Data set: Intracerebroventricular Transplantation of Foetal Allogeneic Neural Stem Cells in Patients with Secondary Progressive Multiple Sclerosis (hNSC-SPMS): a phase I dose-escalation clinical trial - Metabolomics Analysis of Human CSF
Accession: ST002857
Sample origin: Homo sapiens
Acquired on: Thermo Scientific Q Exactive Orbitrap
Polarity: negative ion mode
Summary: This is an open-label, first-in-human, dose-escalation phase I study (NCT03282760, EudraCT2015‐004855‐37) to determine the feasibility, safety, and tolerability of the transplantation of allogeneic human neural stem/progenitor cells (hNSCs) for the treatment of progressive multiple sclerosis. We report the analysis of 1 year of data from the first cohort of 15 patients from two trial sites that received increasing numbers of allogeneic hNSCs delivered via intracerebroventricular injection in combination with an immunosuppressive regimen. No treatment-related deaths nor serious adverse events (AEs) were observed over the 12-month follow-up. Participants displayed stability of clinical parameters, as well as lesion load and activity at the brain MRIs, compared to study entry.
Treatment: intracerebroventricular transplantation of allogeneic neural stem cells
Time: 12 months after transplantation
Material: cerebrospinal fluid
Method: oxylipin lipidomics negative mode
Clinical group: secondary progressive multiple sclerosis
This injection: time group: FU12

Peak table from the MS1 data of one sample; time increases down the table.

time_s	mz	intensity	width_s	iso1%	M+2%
60	293.883	1.1e5	3	-	-
60	411.959	4.9e4	4	-	-
60	213.025	4.5e4	3	-	-
60	183.897	4.0e4	22	-	-
60	217.866	3.0e4	13	-	-
60	187.873	2.8e4	5	-	-
60	256.916	2.8e4	2	-	-
61	357.925	1.2e5	33	-	-
61	186.865	4.1e4	61	-	-
61	301.914	4.1e4	3	-	-
61	150.988	3.1e4	3	-	-
61	379.907	5.0e4	25	-	-
61	209.834	3.9e4	14	-	-
61	311.943	3.4e4	3	-	-
61	140.082	2.9e4	5	-	-
61	141.867	2.9e4	6	-	-
61	155.071	2.8e4	21	-	-
61	136.894	4.9e4	27	-	-
61	161.849	4.1e4	15	-	-
61	163.846	3.8e4	15	-	-
61	159.878	3.0e4	20	-	-
62	267.929	1.5e5	34	-	-
62	180.899	9.2e4	56	-	-
62	335.917	8.2e4	26	-	-
62	316.948	3.3e4	14	-	-
62	447.894	2.4e4	3	-	-
62	205.839	1.1e5	14	-	-
62	259.947	2.9e4	33	-	-
62	326.904	2.6e4	37	-	-
62	125.899	2.6e4	2	-	-
62	132.045	2.3e4	4	-	-
63	156.959	5.2e4	38	-	-
63	329.901	3.2e4	48	-	-
63	586.983	2.7e4	8	-	-
63	254.927	2.6e4	22	-	-
63	174.077	2.4e4	6	-	-
63	138.055	1.7e5	62	-	-
63	587.979	5.2e4	33	-	-
63	312.927	2.6e4	11	-	-
63	158.081	6.9e4	5	-	-
63	124.039	6.2e4	62	-	-
63	178.054	3.5e4	2	-	-
63	660.001	3.1e4	11	-	-
63	125.898	2.8e4	28	-	-
63	251.115	2.3e4	2	-	-
63	191.057	2.3e4	3	-	-
64	154.050	3.4e4	89	-	-
64	163.087	7.4e4	68	-	-
65	661.999	2.6e4	7	-	-
65	585.982	6.0e4	33	-	-
65	198.078	2.7e4	16	-	-
65	175.014	1.3e5	3	-	-
65	201.077	7.2e4	19	-	-
65	383.977	4.9e4	4	-	-
65	177.011	4.7e4	3	-	-
65	361.995	4.2e4	4	-	-
65	188.986	4.0e4	5	-	-
65	259.999	3.4e4	4	-	-
65	261.978	2.8e4	4	-	-
66	185.043	1.5e5	4	-	-
66	206.951	5.8e4	4	-	-
66	247.014	4.3e4	4	-	-
66	136.931	3.4e4	40	-	-
66	151.070	2.9e4	53	-	-
66	139.016	2.5e4	20	-	-
66	229.069	1.0e5	4	-	-
66	224.032	5.2e4	14	-	-
66	216.980	3.6e4	4	-	-
66	596.011	2.6e4	5	-	-
67	136.909	7.3e4	73	-	-
67	168.066	2.4e4	6	-	-
67	237.099	2.6e4	14	-	-
67	188.093	2.4e4	5	-	-
67	218.105	2.3e4	9	-	-
67	204.089	2.2e4	7	-	-
68	172.991	1.4e5	6	-	-
68	511.116	2.4e4	4	-	-
68	231.089	2.7e4	14	-	-
68	251.115	2.5e4	6	-	-
68	135.067	2.4e4	9	-	-
68	174.077	2.4e4	4	-	-
68	242.105	2.3e4	5	-	-
69	263.104	2.8e5	6	14	-
69	172.051	2.5e4	9	-	-
69	232.120	2.6e4	21	-	-
69	433.014	2.5e4	2	-	-
70	431.017	4.1e4	5	-	-
70	108.056	2.3e4	11	-	-
70	212.002	1.7e5	6	-	-
70	244.998	4.4e4	4	-	-
70	225.032	2.5e4	37	-	-
70	168.836	2.3e4	7	-	-
70	365.888	3.2e4	27	-	-
71	164.956	4.8e4	76	-	-
71	125.899	2.8e4	15	-	-
71	195.088	2.2e4	3	-	-
72	213.078	2.9e4	28	-	-
72	258.916	3.1e4	27	-	-
72	223.120	2.8e4	11	-	-
72	227.004	2.6e4	3	-	-
